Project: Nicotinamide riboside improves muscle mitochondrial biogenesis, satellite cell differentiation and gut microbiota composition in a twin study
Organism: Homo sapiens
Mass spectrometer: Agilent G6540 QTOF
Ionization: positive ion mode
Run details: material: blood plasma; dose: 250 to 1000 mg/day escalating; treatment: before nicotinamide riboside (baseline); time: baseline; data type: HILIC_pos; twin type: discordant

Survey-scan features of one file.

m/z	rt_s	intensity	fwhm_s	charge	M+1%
127.086	712	4.5e2	7	-	-
300.200	713	7.9e2	13	-	-
322.283	713	6.9e2	3	-	-
369.346	713	4.5e2	9	-	-
484.409	713	4.5e2	4	-	-
601.473	713	6.6e2	23	-	-
153.102	713	5.4e2	13	-	-
542.424	713	5.1e2	6	-	-
313.331	713	4.8e2	7	-	-
354.336	714	5.8e2	18	-	-
528.432	714	5.5e2	13	-	-
136.051	714	7.3e2	6	-	-
245.194	714	6.0e2	7	-	-
251.156	714	5.0e2	6	-	-
383.403	714	4.7e2	7	-	-
107.070	714	4.3e2	34	-	-
363.310	715	9.6e2	43	-	-
279.159	715	7.4e2	17	-	-
290.285	715	6.5e2	6	-	-
214.180	716	8.3e2	19	-	-
679.511	716	5.4e2	15	-	-
708.510	716	4.7e2	9	-	-
126.108	716	4.3e2	3	-	-
145.077	716	5.0e2	20	-	-
364.308	716	4.4e2	5	-	-
410.348	717	5.9e2	14	-	-
563.467	717	5.0e2	7	-	-
318.316	717	4.3e2	6	-	-
227.175	717	1.8e3	4	-	-
137.071	717	5.7e2	18	-	-
183.987	717	4.6e2	9	-	-
344.226	717	4.3e2	9	-	-
138.102	718	5.9e2	29	-	-
508.545	718	4.9e2	16	-	-
356.075	719	5.0e2	3	-	-
74.096	719	4.8e2	20	-	-
244.264	719	4.3e2	10	-	-
497.424	719	1.1e3	15	-	-
224.127	719	6.5e2	7	-	-
211.168	719	4.9e2	8	-	-
182.136	719	4.4e2	6	-	-
240.196	720	6.2e2	9	-	-
199.181	720	5.7e2	16	-	-
572.454	720	5.2e2	11	-	-
453.397	721	1.3e3	20	-	-
396.359	721	5.7e2	5	-	-
508.572	721	4.1e2	4	-	-
209.202	721	4.1e2	6	-	-
144.138	721	6.5e2	10	-	-
201.101	721	6.4e2	5	-	-
327.202	721	5.6e2	11	-	-
166.122	721	4.1e2	7	-	-
227.170	722	1.7e3	6	-	-
243.207	722	1.2e3	8	-	-
615.487	722	1.0e3	56	-	-
156.137	722	5.8e2	4	-	-
169.132	722	4.9e2	13	-	-
256.226	722	4.6e2	13	-	-
453.347	722	4.6e2	6	-	-
419.314	722	4.1e2	11	-	-
322.287	722	9.7e2	12	-	-
208.167	722	6.7e2	10	-	-
202.181	722	4.5e2	11	-	-
272.257	722	4.5e2	5	-	-
352.321	723	5.7e2	9	-	-
172.168	723	5.3e2	13	-	-
426.366	723	4.3e2	4	-	-
257.223	724	1.0e3	42	-	-
462.320	724	6.1e2	8	-	-
197.155	724	5.9e2	5	-	-
149.023	724	5.8e2	14	-	-
392.344	724	5.1e2	7	-	-
224.133	724	6.9e2	4	-	-
157.170	724	6.7e2	4	-	-
155.127	724	6.7e2	9	-	-
200.165	724	6.4e2	19	-	-
125.070	725	8.4e2	17	-	-
408.333	725	7.4e2	5	-	-
347.311	725	4.8e2	9	-	-
410.344	725	4.7e2	7	-	-
394.164	725	4.5e2	13	-	-
356.315	725	4.3e2	15	-	-
309.225	725	4.2e2	4	-	-
364.142	725	4.2e2	25	-	-
676.679	725	4.2e2	10	-	-
235.134	725	4.1e2	5	-	-
364.307	725	8.6e2	9	-	-
372.344	725	6.4e2	13	-	-
244.263	725	5.7e2	6	-	-
645.497	725	5.4e2	18	-	-
453.342	725	5.0e2	5	-	-
242.223	726	9.1e2	21	-	-
365.345	726	7.2e2	5	-	-
297.241	726	6.1e2	15	-	-
251.156	726	5.1e2	5	-	-
167.153	726	4.9e2	10	-	-
157.133	727	7.7e2	10	-	-
547.398	727	6.6e2	24	-	-
396.332	727	5.3e2	6	-	-
275.097	727	5.2e2	9	-	-
